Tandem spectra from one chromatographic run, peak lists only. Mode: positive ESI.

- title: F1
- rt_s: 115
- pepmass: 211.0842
85.0714 0.10,
102.9605 0.10,
140.0465 0.15,
167.0580 0.15,
168.0662 1.00,
168.0908 0.15,
182.0794 0.13,
183.0885 0.16,
196.0586 0.36,
211.0840 0.13

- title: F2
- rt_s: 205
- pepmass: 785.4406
226.1165 0.26,
310.2130 0.29,
328.2220 0.17,
329.2282 0.14,
342.1361 0.11,
359.1550 1.00,
360.1615 0.10,
361.1626 0.12,
409.2759 0.24,
410.2954 0.13

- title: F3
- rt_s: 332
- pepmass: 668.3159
175.0358 0.10,
240.0610 0.09,
306.9096 0.09,
333.8758 0.09,
344.8658 0.09,
409.1612 1.00,
410.1681 0.16,
411.1725 0.14,
419.1531 0.09,
426.1622 0.09

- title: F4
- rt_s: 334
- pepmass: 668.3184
260.1944 0.12,
325.7239 0.16,
351.2148 0.12,
354.9989 0.15,
409.1602 1.00,
410.1619 0.29,
462.8870 0.13,
493.0852 0.13,
501.0986 0.12,
624.3729 0.13

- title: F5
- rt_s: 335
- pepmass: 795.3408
205.0882 0.11,
248.9258 0.10,
387.1746 0.17,
409.1607 1.00,
410.1620 0.56,
411.1656 0.16,
515.3001 0.10,
586.8351 0.11,
593.1219 0.10,
600.8839 0.10

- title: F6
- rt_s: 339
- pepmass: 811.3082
184.0699 0.06,
246.9444 0.03,
374.6855 0.03,
409.1668 0.05,
413.1672 0.04,
425.1365 1.00,
426.1371 0.28,
427.1388 0.22,
428.1492 0.05,
730.0500 0.04

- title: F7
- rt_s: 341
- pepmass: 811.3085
237.9218 0.08,
256.8094 0.08,
275.1178 0.07,
409.1620 0.16,
411.1753 0.10,
424.8331 0.07,
425.1357 1.00,
425.2184 0.09,
426.1418 0.32,
427.1340 0.15

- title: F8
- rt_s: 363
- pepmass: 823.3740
118.9941 0.11,
119.0921 0.13,
281.9054 0.11,
288.0770 0.13,
291.1930 0.12,
437.1903 1.00,
438.1919 0.35,
439.1966 0.13,
492.2817 0.12,
687.0075 0.12

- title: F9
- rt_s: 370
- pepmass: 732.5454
175.1312 0.40,
184.0697 0.27,
274.0766 0.14,
320.1853 0.37,
365.9742 0.15,
437.1946 1.00,
438.1971 0.30,
439.1852 0.14,
546.3868 0.17,
559.4377 0.14

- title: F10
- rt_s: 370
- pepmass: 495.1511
144.0176 0.11,
146.0214 0.11,
184.0708 0.39,
185.0697 0.11,
233.0498 0.11,
273.1164 0.10,
399.7964 0.13,
437.1924 1.00,
438.2020 0.23,
439.1964 0.13

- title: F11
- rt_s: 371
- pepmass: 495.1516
166.9334 0.12,
184.0687 0.32,
193.1283 0.12,
280.9882 0.10,
358.3362 0.12,
435.1963 0.10,
437.1930 1.00,
437.2931 0.11,
437.5061 0.11,
438.1993 0.24

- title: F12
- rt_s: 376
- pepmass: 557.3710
109.0948 0.06,
140.0142 0.07,
270.1256 0.05,
270.1830 0.79,
271.1849 0.27,
272.1982 0.62,
273.2034 0.23,
288.1946 1.00,
289.1991 0.20,
498.2593 0.05

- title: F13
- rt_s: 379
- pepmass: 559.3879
158.0173 0.12,
207.7960 0.11,
270.1814 0.58,
272.1997 0.65,
273.2047 0.27,
280.1660 0.13,
288.1948 1.00,
289.1941 0.22,
368.7828 0.11,
469.5468 0.11

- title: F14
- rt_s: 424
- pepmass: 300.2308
158.0575 0.06,
159.0664 0.60,
160.0704 0.17,
172.0732 0.44,
173.0724 0.11,
184.0732 0.41,
185.0807 0.11,
186.0886 0.12,
298.2144 0.13,
300.2310 1.00

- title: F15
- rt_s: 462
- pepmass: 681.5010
124.0337 0.32,
151.0854 0.35,
165.1113 0.31,
166.1096 0.22,
180.0961 0.37,
194.1125 1.00,
195.1153 0.27,
210.1051 0.36,
306.2327 0.29,
352.2432 0.31

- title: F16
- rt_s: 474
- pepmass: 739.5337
120.9621 0.15,
163.0801 0.10,
164.0060 0.29,
184.0715 0.19,
381.2581 1.00,
382.2635 0.26,
505.2945 0.10,
578.5234 0.14,
601.5121 0.12,
695.4512 0.11

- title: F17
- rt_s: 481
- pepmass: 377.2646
85.0622 0.32,
109.0989 0.32,
114.0501 0.32,
118.9182 0.36,
133.0873 0.37,
181.0699 0.31,
182.0818 1.00,
198.1109 0.40,
230.1065 0.35,
262.2023 0.40

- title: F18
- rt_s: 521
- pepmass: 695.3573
185.0717 0.26,
525.1818 0.32,
551.5022 0.65,
552.5038 0.26,
581.2432 0.80,
582.2354 0.30,
637.3036 0.48,
638.3053 0.42,
659.2825 1.00,
692.3091 0.25

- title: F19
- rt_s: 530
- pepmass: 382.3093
78.0461 0.14,
120.9957 0.15,
141.0679 0.15,
159.0678 0.23,
172.0732 0.20,
184.0702 0.19,
228.1360 0.23,
324.3356 0.15,
329.2934 0.15,
382.3101 1.00

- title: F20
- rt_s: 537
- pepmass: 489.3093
101.0677 0.17,
123.0772 0.09,
147.1310 0.09,
155.0673 0.09,
199.0530 0.11,
210.1807 0.18,
227.2068 0.16,
474.4373 0.10,
487.3472 0.16,
489.3108 1.00

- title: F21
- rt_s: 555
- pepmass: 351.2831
125.0058 0.11,
134.9862 0.11,
179.1760 0.12,
184.0705 1.00,
215.1328 0.11,
264.2669 0.18,
267.2547 0.10,
313.2841 0.10,
344.2789 0.12,
349.1916 0.11

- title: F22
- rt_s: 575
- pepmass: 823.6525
184.0705 0.90,
185.0740 0.08,
283.0115 0.08,
305.9800 0.08,
423.3214 1.00,
424.3243 0.23,
441.3368 0.16,
442.3331 0.09,
641.5212 0.09,
821.6070 0.08

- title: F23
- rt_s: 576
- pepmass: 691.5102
97.0974 0.21,
107.0835 0.16,
108.0815 0.15,
184.0695 0.15,
185.0776 0.14,
277.2106 0.19,
551.5024 0.27,
688.6725 0.14,
689.4952 0.18,
691.5119 1.00

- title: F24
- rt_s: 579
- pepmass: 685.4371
209.1481 0.13,
269.1758 0.15,
277.2126 0.21,
318.2227 0.14,
493.3833 0.20,
496.2697 0.22,
617.5088 0.20,
618.5192 0.15,
683.4889 0.12,
685.4387 1.00

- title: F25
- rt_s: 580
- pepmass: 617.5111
89.0576 0.15,
113.1329 0.17,
137.1312 0.18,
329.2371 0.23,
335.1558 0.15,
339.2883 0.22,
365.1577 0.14,
615.4622 0.18,
615.5731 0.36,
617.5110 1.00

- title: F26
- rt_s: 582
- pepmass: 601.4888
71.1052 0.15,
99.0785 0.12,
175.1438 0.12,
181.1027 0.11,
266.1707 1.00,
267.1739 0.17,
269.0162 0.10,
358.3035 0.18,
535.4033 0.11,
601.4915 0.19

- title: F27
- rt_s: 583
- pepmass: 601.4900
101.0672 0.09,
169.1915 0.08,
253.0519 0.11,
253.1752 0.09,
266.1707 1.00,
267.1736 0.18,
387.3277 0.09,
436.2888 0.09,
593.3650 0.08,
601.4947 0.19

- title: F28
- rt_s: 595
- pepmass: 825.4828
184.0716 0.75,
264.2637 0.16,
293.0112 0.13,
305.9800 1.00,
306.9827 0.23,
376.4386 0.13,
412.3759 0.13,
630.6147 0.27,
648.6294 0.32,
708.5699 0.15

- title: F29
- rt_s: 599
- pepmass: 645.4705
111.1140 0.14,
117.0891 0.15,
118.0894 0.17,
252.2665 0.17,
264.2645 1.00,
297.1805 0.14,
554.0020 0.14,
643.4511 0.15,
643.5309 0.22,
645.4688 0.70

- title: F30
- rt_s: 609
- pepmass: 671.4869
143.0870 0.11,
183.1178 0.10,
227.1227 0.10,
239.0587 0.11,
265.2486 0.13,
279.1664 0.10,
319.2244 0.11,
327.3777 0.12,
560.5977 0.14,
671.4885 1.00

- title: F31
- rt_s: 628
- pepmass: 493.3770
253.0439 0.15,
365.1671 0.16,
382.3715 0.14,
405.3252 0.72,
406.3239 0.16,
433.3193 1.00,
434.3204 0.25,
451.3337 0.42,
452.3287 0.17,
453.3362 0.13

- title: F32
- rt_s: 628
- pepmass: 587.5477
133.0832 0.14,
170.1006 0.15,
177.1122 0.15,
190.9142 0.15,
194.9984 0.14,
293.1615 0.14,
313.2662 0.13,
545.3409 0.15,
545.3765 0.16,
587.5560 1.00

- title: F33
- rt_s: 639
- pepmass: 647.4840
252.2691 0.09,
264.2674 0.21,
335.2169 0.23,
337.2108 0.12,
547.3934 0.10,
644.6082 0.12,
645.4697 0.86,
645.5457 0.10,
645.5974 0.12,
647.4832 1.00

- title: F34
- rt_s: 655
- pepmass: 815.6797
86.0928 0.14,
184.0724 1.00,
252.2634 0.18,
264.2711 0.36,
605.5323 0.13,
616.5994 0.13,
617.5569 0.18,
617.6008 0.21,
634.6171 0.15,
812.5298 0.15

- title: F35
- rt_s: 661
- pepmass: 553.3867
73.0255 0.19,
87.0388 0.26,
141.1595 0.19,
177.1115 0.19,
264.2687 0.26,
393.2805 0.18,
416.3499 0.21,
458.3894 0.21,
550.6265 1.00,
551.6283 0.41

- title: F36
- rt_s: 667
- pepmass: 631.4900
133.0809 0.16,
140.1134 0.11,
233.0447 0.13,
318.2482 0.12,
359.0536 0.11,
376.2581 0.11,
589.4692 0.16,
591.4014 0.11,
629.4786 0.68,
631.4933 1.00

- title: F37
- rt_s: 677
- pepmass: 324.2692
56.0382 0.12,
99.0090 0.17,
99.0248 0.10,
102.9785 0.09,
133.0941 0.11,
144.0892 0.10,
200.1108 0.10,
203.0887 0.10,
308.0665 0.10,
324.2693 1.00

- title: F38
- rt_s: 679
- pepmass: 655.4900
95.0906 0.09,
265.2700 0.12,
291.2752 0.10,
313.2988 0.09,
335.2589 0.12,
339.2965 0.12,
349.9797 0.09,
588.5342 0.35,
589.5308 0.13,
655.4915 1.00

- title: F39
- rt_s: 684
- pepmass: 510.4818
85.0987 0.21,
97.0601 0.18,
236.2319 0.35,
256.2574 0.28,
264.2665 1.00,
265.2676 0.23,
282.2733 0.26,
283.2563 0.34,
309.3233 0.18,
453.4014 0.18

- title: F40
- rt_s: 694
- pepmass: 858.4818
91.0547 0.15,
119.0833 0.60,
129.0547 0.15,
413.2173 0.42,
427.2519 1.00,
428.2481 0.49,
429.2457 0.35,
430.2563 0.18,
573.3145 0.31,
613.3510 0.16

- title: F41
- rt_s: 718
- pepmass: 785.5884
86.0941 0.10,
87.0393 0.10,
87.0950 0.12,
88.0475 0.12,
184.0715 1.00,
185.0787 0.17,
313.2724 0.10,
509.3483 0.12,
783.5667 0.17,
785.5993 0.13

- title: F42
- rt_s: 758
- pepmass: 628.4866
89.0647 0.08,
135.1059 0.07,
169.1158 0.08,
313.2768 0.11,
332.9854 0.09,
355.2816 0.09,
560.4974 1.00,
561.5019 0.41,
561.6099 0.08,
612.5065 0.08

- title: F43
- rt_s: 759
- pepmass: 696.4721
123.1123 0.20,
164.0077 0.13,
311.2921 0.19,
369.3489 0.22,
560.5014 1.00,
560.5749 0.16,
561.5021 0.53,
562.5050 0.14,
694.6237 0.33,
694.7162 0.16

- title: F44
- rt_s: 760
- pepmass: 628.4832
121.0981 0.06,
123.1142 0.07,
241.2901 0.05,
285.0940 0.05,
451.3706 0.06,
560.4982 1.00,
560.6067 0.06,
561.4996 0.44,
562.5029 0.18,
626.6287 0.05

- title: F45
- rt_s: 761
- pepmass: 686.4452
89.0574 0.14,
235.1852 0.15,
319.2692 0.15,
336.3625 0.14,
560.4996 1.00,
561.5006 0.36,
562.5053 0.21,
620.4296 0.14,
684.5927 0.25,
686.4383 0.27

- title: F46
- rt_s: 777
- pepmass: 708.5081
184.0714 0.50,
495.2690 0.37,
551.3252 0.75,
552.3278 0.33,
607.3880 0.90,
608.3903 0.57,
609.3939 0.23,
663.4511 1.00,
664.4597 0.31,
665.4426 0.21

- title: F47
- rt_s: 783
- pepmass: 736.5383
145.0790 0.18,
164.0070 0.62,
184.0723 1.00,
263.2432 0.19,
592.5315 0.17,
599.5005 0.17,
607.4012 0.23,
667.5263 0.17,
695.4814 0.38,
697.4743 0.17

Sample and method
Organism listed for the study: Homo sapiens
MS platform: maXis
Preparation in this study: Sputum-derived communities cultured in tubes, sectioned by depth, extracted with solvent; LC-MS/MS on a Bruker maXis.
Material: sputum culture section
Data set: 3D WinCF Tubes
Repository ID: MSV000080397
